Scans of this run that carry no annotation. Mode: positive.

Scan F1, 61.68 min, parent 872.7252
(425.309, 20) (514.337, 39) (520.317, 19) (588.743, 48) (687.607, 43) (727.870, 19) (731.724, 26) (737.683, 18) (749.858, 69) (758.786, 22) (811.113, 37) (812.190, 18) (828.052, 32) (829.656, 85) (836.850, 100) (838.863, 83) (854.751, 19) (855.705, 18)

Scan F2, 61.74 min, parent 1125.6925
(473.245, 4) (474.385, 2) (499.540, 3) (899.548, 30) (955.556, 100) (956.428, 4) (983.684, 5) (984.417, 2) (1011.624, 85) (1012.446, 2) (1067.755, 38) (1107.974, 12) (1116.883, 3)

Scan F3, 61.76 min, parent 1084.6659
(433.371, 2) (474.325, 3) (731.765, 2) (889.053, 3) (1011.758, 20) (1049.085, 2) (1066.240, 5) (1067.668, 100) (1068.642, 3)

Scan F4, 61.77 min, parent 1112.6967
(619.141, 2) (675.207, 4) (731.267, 19) (787.329, 55) (843.391, 100) (899.453, 60) (955.515, 22) (1011.582, 4)

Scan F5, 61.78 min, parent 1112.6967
(899.523, 7) (955.602, 42) (1011.619, 100) (1012.577, 3) (1067.730, 76)

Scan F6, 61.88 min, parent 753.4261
(164.009, 5) (266.275, 3) (364.167, 4) (389.264, 16) (392.428, 17) (414.277, 6) (571.495, 3) (609.521, 3) (611.609, 4) (655.457, 12) (693.656, 3) (694.910, 3) (695.600, 3) (709.548, 100) (710.568, 10) (734.662, 65) (735.563, 5) (736.794, 23)

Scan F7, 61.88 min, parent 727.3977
(333.291, 20) (334.352, 11) (335.363, 14) (339.981, 16) (341.146, 7) (342.061, 17) (351.331, 80) (352.419, 45) (353.403, 60) (707.719, 2) (708.931, 13) (710.359, 100)

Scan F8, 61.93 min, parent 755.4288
(363.363, 14) (364.374, 19) (392.360, 38) (393.374, 21) (573.541, 17) (574.616, 10) (592.665, 13) (613.691, 11) (614.616, 57) (657.661, 10) (695.694, 14) (696.520, 36) (697.598, 100) (711.527, 11) (712.667, 21) (736.706, 10) (737.677, 53) (738.660, 10)

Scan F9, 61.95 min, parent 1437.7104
(622.492, 34) (670.297, 34) (783.615, 58) (787.481, 100) (793.248, 34) (802.493, 37) (811.864, 88) (853.971, 39) (1002.560, 41) (1091.978, 72) (1108.892, 41) (1152.823, 38) (1349.443, 44) (1366.678, 44) (1379.017, 37) (1394.883, 66) (1419.003, 49) (1420.156, 56)

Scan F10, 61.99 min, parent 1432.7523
(640.468, 45) (652.625, 28) (695.791, 29) (778.025, 29) (781.628, 94) (798.482, 28) (805.231, 33) (810.892, 37) (939.726, 27) (950.701, 35) (1043.760, 46) (1127.667, 45) (1291.032, 37) (1345.234, 33) (1373.338, 27) (1374.085, 36) (1414.205, 70) (1415.170, 100)

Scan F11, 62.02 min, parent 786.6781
(184.097, 90) (582.584, 2) (603.588, 3) (606.756, 2) (617.465, 2) (624.715, 100) (625.458, 7) (644.891, 3) (645.656, 18) (699.756, 3) (726.654, 6) (727.668, 16) (743.462, 20) (768.658, 7) (786.679, 35)

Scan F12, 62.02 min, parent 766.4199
(91.054, 4) (95.085, 5) (97.101, 4) (120.966, 3) (121.101, 3) (146.981, 3) (164.008, 7) (184.073, 31) (185.077, 5) (186.077, 4) (252.268, 11) (264.268, 100) (282.279, 10) (294.316, 3) (339.290, 10) (604.603, 3) (625.514, 24) (668.473, 11)

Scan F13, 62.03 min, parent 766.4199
(184.025, 49) (186.025, 17) (264.246, 27) (482.276, 12) (508.616, 11) (559.573, 14) (586.855, 17) (604.750, 18) (619.723, 67) (624.466, 15) (641.740, 100) (643.007, 35) (668.567, 35) (705.708, 22) (706.419, 27) (707.587, 17) (723.706, 23) (748.275, 47)

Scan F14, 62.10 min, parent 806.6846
(264.250, 38) (278.269, 5) (614.733, 4) (626.710, 100) (627.466, 3) (628.694, 11) (644.701, 36)

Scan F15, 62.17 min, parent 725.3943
(333.391, 24) (339.998, 24) (351.370, 100) (706.905, 3) (708.349, 55)

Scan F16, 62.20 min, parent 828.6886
(184.036, 100) (528.504, 16) (542.532, 20) (575.534, 10) (576.568, 23) (618.516, 17) (645.776, 16) (661.849, 7) (666.681, 6) (687.889, 10) (730.991, 12) (731.710, 6) (741.449, 11) (769.453, 73) (785.758, 45) (786.495, 16) (803.422, 7) (810.900, 31)

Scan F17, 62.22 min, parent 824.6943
(103.043, 14) (146.981, 78) (184.073, 100) (259.233, 15) (262.252, 48) (263.257, 35) (344.062, 13) (376.691, 17) (431.044, 13) (477.757, 14) (543.660, 13) (619.595, 46) (631.358, 13) (641.605, 29) (683.588, 49) (690.571, 20) (703.776, 17) (765.585, 63)

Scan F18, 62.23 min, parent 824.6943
(386.124, 2) (399.462, 3) (619.924, 5) (641.756, 3) (643.804, 6) (644.739, 12) (645.774, 2) (662.714, 9) (684.540, 2) (701.711, 2) (765.752, 100) (781.707, 3) (806.796, 11)

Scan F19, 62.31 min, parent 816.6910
(184.087, 100) (348.393, 5) (444.213, 4) (523.045, 4) (547.321, 6) (579.550, 6) (654.544, 7) (673.936, 7) (675.742, 4) (693.462, 4) (717.061, 3) (729.451, 4) (756.830, 5) (757.453, 6) (758.929, 4) (773.547, 15) (797.897, 4) (798.851, 15)

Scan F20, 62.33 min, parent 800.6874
(184.045, 20) (620.771, 6) (637.740, 3) (638.771, 5) (659.672, 38) (741.733, 7) (757.592, 9) (782.111, 4) (782.724, 100)

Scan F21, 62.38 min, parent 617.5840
(149.062, 3) (247.233, 3) (264.246, 12) (265.249, 7) (275.290, 2) (279.265, 7) (289.230, 11) (293.251, 7) (305.273, 13) (307.278, 100) (309.320, 7) (311.322, 5) (333.389, 9) (335.411, 2) (351.354, 3) (371.430, 2) (581.752, 4) (599.597, 66)

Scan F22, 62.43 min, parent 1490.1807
(369.375, 33) (392.318, 21) (420.498, 34) (732.902, 41) (758.705, 100) (862.679, 32) (879.660, 27) (981.220, 34) (983.193, 26) (1037.167, 23) (1162.055, 31) (1221.767, 22) (1275.502, 29) (1430.134, 25) (1442.393, 29) (1447.396, 20) (1462.080, 22) (1471.992, 22)

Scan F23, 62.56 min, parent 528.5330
(168.991, 62) (220.213, 73) (264.214, 100) (397.219, 66) (487.328, 73)

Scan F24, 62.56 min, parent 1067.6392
(675.203, 2) (731.265, 13) (787.330, 60) (843.391, 100) (899.454, 32) (955.511, 10)

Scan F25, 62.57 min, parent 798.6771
(140.151, 4) (146.982, 7) (164.008, 7) (184.073, 100) (185.077, 10) (264.268, 13) (265.271, 12) (284.072, 3) (340.000, 4) (374.264, 4) (487.216, 4) (576.940, 4) (593.587, 4) (621.051, 3) (636.623, 14) (657.509, 7) (739.555, 7) (755.491, 7)

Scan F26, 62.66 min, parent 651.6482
(341.287, 4) (342.310, 5) (368.312, 3) (593.963, 13) (594.671, 100) (621.849, 2) (633.711, 12) (634.722, 23) (635.800, 3)

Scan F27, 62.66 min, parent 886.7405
(121.100, 4) (135.117, 4) (252.268, 22) (264.268, 100) (277.701, 3) (282.279, 9) (310.309, 3) (366.369, 4) (389.653, 3) (476.350, 4) (488.374, 3) (525.222, 3) (583.525, 3) (618.617, 10) (630.613, 36) (632.635, 4) (648.632, 7) (692.961, 3)

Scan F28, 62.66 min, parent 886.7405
(648.618, 12) (666.717, 4) (810.690, 100) (811.699, 2) (828.723, 14) (850.771, 5)

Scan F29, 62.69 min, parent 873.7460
(184.073, 100) (185.077, 27) (186.077, 16)

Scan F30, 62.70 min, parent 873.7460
(184.050, 100) (185.199, 10) (186.022, 19) (423.278, 8) (506.432, 5) (507.346, 4) (515.500, 4) (567.587, 6) (589.602, 6) (607.400, 8) (608.612, 7) (664.833, 6) (668.036, 6) (815.776, 9) (838.962, 4) (854.924, 10) (855.865, 19) (856.767, 2)

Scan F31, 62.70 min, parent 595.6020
(309.327, 19) (310.309, 71) (311.313, 100) (312.317, 22) (327.337, 24) (328.340, 34) (329.343, 8)

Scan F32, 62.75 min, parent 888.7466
(648.709, 3) (649.875, 6) (650.872, 8) (668.098, 4) (668.745, 2) (811.765, 17) (812.772, 100) (813.509, 3) (828.477, 2) (829.761, 2) (830.726, 19) (851.796, 9) (853.040, 4) (870.728, 3)

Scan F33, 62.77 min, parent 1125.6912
(468.190, 66) (488.345, 35) (501.557, 36) (508.238, 21) (651.873, 32) (899.611, 38) (926.206, 100) (957.670, 34) (1011.751, 49) (1063.871, 22) (1085.296, 28)

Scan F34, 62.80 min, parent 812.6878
(184.073, 4) (252.268, 21) (253.271, 17) (254.275, 5) (264.268, 100) (265.271, 97) (266.274, 26) (282.279, 8) (283.282, 8) (384.383, 2) (385.387, 3) (620.623, 4) (630.610, 4) (631.616, 5) (632.625, 18) (633.636, 3) (634.641, 8) (650.632, 5)

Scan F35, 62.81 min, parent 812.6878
(620.757, 6) (630.677, 13) (631.710, 30) (632.689, 100) (633.719, 4) (634.784, 9) (648.679, 5) (649.690, 15) (650.690, 54) (794.730, 3)

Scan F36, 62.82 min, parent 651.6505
(265.255, 2) (283.320, 3) (341.389, 20) (385.439, 2) (386.426, 2) (593.706, 68) (621.810, 20) (631.705, 4) (632.977, 8) (633.684, 100) (634.486, 4)

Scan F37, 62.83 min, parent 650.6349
(264.288, 5) (265.257, 9) (266.308, 3) (282.345, 6) (283.257, 9) (284.355, 2) (384.401, 3) (385.381, 6) (386.422, 4) (427.487, 6) (428.485, 6) (619.869, 3) (620.764, 17) (631.050, 3) (631.730, 11) (632.697, 100) (633.442, 3)

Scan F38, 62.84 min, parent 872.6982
(184.007, 100) (184.979, 17) (186.069, 5) (429.368, 4) (466.383, 8) (506.400, 17) (689.053, 3) (689.674, 3) (854.231, 8) (854.957, 5)

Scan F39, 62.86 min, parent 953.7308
(314.360, 21) (533.421, 23) (534.518, 17) (544.054, 61) (563.209, 14) (569.341, 26) (669.575, 14) (708.791, 36) (811.687, 34) (839.784, 21) (894.102, 57) (894.742, 37) (909.245, 51) (917.876, 48) (920.684, 87) (935.060, 97) (935.791, 100) (950.811, 23)

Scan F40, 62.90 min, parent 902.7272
(319.270, 37) (491.532, 59) (512.625, 25) (646.382, 29) (717.727, 24) (740.700, 15) (770.440, 33) (789.972, 71) (843.894, 97) (844.618, 15) (866.839, 43) (884.002, 100) (885.071, 37) (885.744, 35)

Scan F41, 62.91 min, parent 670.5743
(182.014, 20) (209.210, 38) (213.226, 28) (306.116, 26) (314.204, 34) (315.208, 16) (329.029, 100) (358.159, 43) (385.280, 17) (414.920, 38) (445.378, 28) (478.540, 33) (607.445, 29) (610.237, 16) (626.849, 23) (628.686, 81) (652.580, 79) (653.717, 34)

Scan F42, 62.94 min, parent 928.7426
(549.715, 10) (602.332, 13) (630.713, 18) (646.405, 16) (713.435, 10) (718.768, 17) (741.094, 11) (744.529, 15) (772.993, 10) (841.470, 12) (845.312, 11) (866.899, 23) (868.711, 68) (869.752, 10) (871.853, 12) (899.149, 12) (910.337, 100) (911.001, 42)

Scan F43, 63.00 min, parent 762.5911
(184.106, 100) (185.105, 5) (211.238, 5) (431.938, 11) (505.311, 10) (577.701, 6) (578.695, 7) (583.815, 6) (621.595, 7) (651.866, 6) (663.773, 14) (699.850, 10) (703.525, 3) (718.489, 4) (727.438, 12)

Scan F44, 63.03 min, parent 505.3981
(153.090, 100) (451.232, 21) (469.563, 52)

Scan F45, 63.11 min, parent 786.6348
(184.015, 34) (365.359, 4) (392.363, 6) (393.357, 3) (395.383, 3) (503.432, 3) (624.738, 3) (633.960, 3) (645.748, 59) (646.360, 3) (660.929, 3) (675.268, 4) (727.641, 9) (731.318, 100) (732.044, 3) (743.546, 5) (768.796, 8) (769.419, 3)

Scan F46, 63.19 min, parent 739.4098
(340.000, 20) (347.366, 25) (365.326, 100) (365.963, 3) (378.399, 3) (417.381, 6) (454.716, 4) (471.944, 3) (482.492, 20) (500.555, 7) (597.523, 3) (619.652, 8) (640.718, 5) (641.657, 5) (695.440, 2) (720.596, 8) (721.770, 15) (722.492, 40)

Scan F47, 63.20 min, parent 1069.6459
(96.940, 3) (180.777, 3) (256.846, 3) (347.942, 2) (360.884, 2) (370.441, 3) (497.370, 3) (726.646, 3) (831.723, 3) (835.452, 3) (844.411, 3) (900.455, 10) (901.460, 23) (955.542, 3) (956.520, 26) (957.524, 100) (1005.162, 3) (1013.580, 10)

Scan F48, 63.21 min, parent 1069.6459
(956.595, 3) (957.681, 11) (1012.978, 23) (1013.676, 100) (1014.635, 4)

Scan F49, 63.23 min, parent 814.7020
(183.963, 5) (629.692, 14) (633.809, 3) (634.767, 8) (673.621, 17) (716.521, 2) (771.563, 15) (796.788, 100)

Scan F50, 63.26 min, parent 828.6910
(536.170, 43) (665.923, 89) (772.704, 100) (792.837, 18) (811.222, 71)

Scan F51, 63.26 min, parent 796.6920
(252.268, 11) (253.272, 11) (254.275, 3) (264.268, 100) (265.272, 96) (266.275, 26) (282.279, 10) (283.282, 10) (284.285, 3) (369.392, 2) (604.628, 2) (616.631, 5) (618.646, 6) (634.640, 5) (796.695, 3)

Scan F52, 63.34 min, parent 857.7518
(120.966, 10) (129.849, 7) (142.857, 6) (170.863, 7) (184.073, 100) (185.075, 18) (207.997, 26) (253.953, 5) (533.192, 6) (575.007, 6) (614.587, 9) (666.749, 7) (673.518, 11) (789.350, 7) (806.648, 6) (811.057, 7) (811.984, 7)

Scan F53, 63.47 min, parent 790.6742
(184.139, 100) (185.068, 10) (186.135, 6) (294.276, 6) (311.267, 3) (505.403, 8) (520.996, 5) (580.704, 4) (605.650, 60) (649.749, 57) (668.574, 3) (692.771, 5) (712.959, 5) (730.744, 6) (747.670, 36) (772.717, 3)

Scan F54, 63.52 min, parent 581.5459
(136.959, 7) (268.288, 37) (329.141, 15) (338.335, 18) (371.755, 20) (519.317, 9) (525.319, 100) (526.144, 11) (558.149, 57) (563.746, 43)

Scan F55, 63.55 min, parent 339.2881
(109.068, 19) (121.137, 12) (123.147, 7) (135.155, 22) (137.112, 6) (139.136, 2) (141.148, 3) (149.082, 22) (151.142, 2) (163.190, 9) (167.123, 3) (177.154, 3) (181.183, 3) (191.190, 5) (205.239, 2) (209.161, 4) (247.233, 65) (265.285, 100)

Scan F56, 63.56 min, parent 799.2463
(265.040, 27) (266.225, 46) (370.353, 16) (408.184, 18) (606.793, 22) (615.722, 32) (617.098, 31) (617.790, 100) (618.703, 74) (619.827, 82) (634.959, 13) (635.743, 19) (637.816, 56) (638.636, 12) (700.570, 13) (740.788, 55) (757.840, 23) (781.999, 46)

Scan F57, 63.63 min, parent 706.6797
(158.818, 2) (160.814, 2) (184.073, 100) (198.916, 2) (231.223, 2) (264.267, 11) (280.136, 3) (300.334, 2) (315.980, 2) (474.577, 2) (680.675, 2)

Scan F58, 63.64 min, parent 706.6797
(183.998, 27) (339.986, 12) (437.135, 7) (447.789, 7) (454.333, 8) (481.510, 7) (515.304, 7) (580.235, 100) (581.493, 16) (593.361, 9) (609.754, 13) (634.506, 12) (648.841, 52) (651.690, 16) (661.782, 7) (675.707, 8) (689.512, 21) (690.624, 16)

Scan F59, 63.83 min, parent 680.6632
(239.224, 4) (325.340, 3) (341.316, 3) (342.335, 5) (368.429, 4) (383.470, 3) (396.376, 3) (518.784, 3) (601.598, 2) (604.677, 11) (607.854, 8) (617.689, 8) (621.577, 4) (622.851, 15) (624.513, 4) (635.591, 3) (662.704, 100) (663.517, 9)

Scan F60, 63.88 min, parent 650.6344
(141.059, 4) (144.987, 5) (159.045, 6) (169.046, 7) (171.101, 9) (173.160, 5) (181.045, 5) (185.139, 4) (201.155, 6) (213.217, 4) (223.198, 4) (267.258, 8) (284.301, 4) (339.370, 5) (341.292, 61) (367.271, 6) (384.374, 10) (632.694, 100)

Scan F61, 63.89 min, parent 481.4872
(388.409, 4) (389.478, 3) (405.455, 4) (406.460, 19) (407.438, 8) (408.444, 4) (425.491, 14) (426.478, 100) (427.470, 45)

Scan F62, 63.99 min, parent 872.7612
(125.000, 3) (184.073, 100) (185.077, 18) (186.077, 6) (284.295, 3) (634.649, 16)

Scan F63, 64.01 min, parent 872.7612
(184.120, 55) (186.177, 18) (275.023, 9) (351.433, 9) (503.140, 8) (512.540, 12) (597.508, 11) (598.466, 45) (599.607, 15) (652.914, 25) (674.810, 15) (726.542, 11) (772.630, 19) (814.632, 100) (836.638, 18) (853.965, 15) (855.188, 49) (855.967, 8)

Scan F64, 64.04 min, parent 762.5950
(184.036, 100) (185.101, 6) (185.962, 3)

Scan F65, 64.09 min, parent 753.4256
(339.987, 19) (361.413, 35) (364.227, 2) (379.375, 100) (392.257, 5) (735.604, 7) (736.425, 35)

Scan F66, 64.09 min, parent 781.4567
(393.428, 7) (413.330, 8) (414.375, 7) (488.513, 16) (497.382, 7) (512.717, 6) (515.345, 7) (568.474, 8) (619.691, 14) (633.523, 5) (640.668, 6) (649.477, 7) (683.698, 7) (720.695, 7) (737.921, 8) (738.673, 100) (762.943, 8) (763.553, 8)

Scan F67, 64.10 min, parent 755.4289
(291.360, 3) (340.059, 15) (341.014, 6) (342.063, 18) (361.406, 31) (363.367, 18) (379.415, 100) (380.420, 60) (381.462, 79) (393.402, 2) (482.511, 2) (614.698, 4) (695.668, 5) (696.648, 7) (737.181, 13) (738.419, 85)

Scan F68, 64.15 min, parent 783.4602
(184.085, 33) (184.942, 4) (399.434, 7) (598.633, 6) (600.772, 33) (602.762, 29) (603.683, 100) (619.816, 4) (621.771, 70) (642.491, 15) (685.663, 6) (723.955, 11) (724.625, 82) (764.990, 4)

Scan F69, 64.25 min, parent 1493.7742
(91.054, 4) (93.070, 3) (95.085, 8) (105.070, 4) (119.085, 5) (121.101, 4) (133.101, 3) (176.993, 4) (184.073, 10) (203.179, 6) (256.958, 11) (274.969, 100) (311.258, 12) (337.273, 12) (597.487, 18) (623.501, 14) (1268.766, 3) (1297.421, 7)

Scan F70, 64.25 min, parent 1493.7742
(597.597, 23) (623.629, 26) (671.586, 3) (760.805, 2) (823.573, 10) (847.535, 3) (853.618, 4) (869.571, 3) (871.487, 100) (872.461, 3) (873.533, 9) (879.632, 6) (895.554, 8) (896.603, 5) (897.566, 100) (899.680, 6) (923.574, 4) (945.578, 5)

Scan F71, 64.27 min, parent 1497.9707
(598.633, 20) (599.593, 36) (600.604, 19) (623.708, 20) (624.727, 27) (625.608, 22) (848.563, 16) (855.592, 11) (871.518, 31) (872.547, 53) (873.522, 99) (874.562, 84) (875.614, 27) (897.575, 79) (898.565, 89) (899.559, 100) (900.540, 56) (924.703, 24)

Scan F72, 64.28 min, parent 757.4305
(184.088, 5) (343.140, 3) (361.427, 4) (362.718, 3) (379.389, 16) (381.470, 27) (382.801, 6) (390.432, 7) (392.375, 5) (574.669, 8) (630.625, 3) (697.684, 57) (698.531, 100) (699.316, 8) (700.153, 4) (714.552, 3) (739.806, 13) (740.706, 15)

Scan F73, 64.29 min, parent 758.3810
(132.961, 5) (146.980, 6) (172.868, 5) (173.070, 5) (184.073, 100) (185.076, 9) (206.774, 5) (234.120, 5) (294.315, 11) (372.080, 5) (374.333, 6) (455.773, 6) (639.234, 6) (758.381, 28)

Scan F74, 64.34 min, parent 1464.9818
(500.364, 37) (541.325, 41) (731.577, 26) (809.618, 26) (813.723, 78) (821.599, 35) (854.384, 32) (877.813, 37) (1071.823, 62) (1075.953, 24) (1079.882, 36) (1360.313, 38) (1421.258, 100) (1422.493, 22) (1445.469, 23) (1446.218, 44) (1447.062, 39) (1449.528, 30)

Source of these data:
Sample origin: Mus musculus
MS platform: LTQ Orbitrap Velos
Preparation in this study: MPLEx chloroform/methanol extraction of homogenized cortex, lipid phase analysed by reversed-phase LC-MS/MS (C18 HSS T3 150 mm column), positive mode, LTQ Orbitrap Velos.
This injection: treatment: West Nile virus E218A mutant; method: LC-MS/MS lipidomics, positive mode, C18 150 mm; material: brain cortex; strain: C57BL/6J; extract: MPLEx chloroform/methanol, lipid phase; time: 2 days
Data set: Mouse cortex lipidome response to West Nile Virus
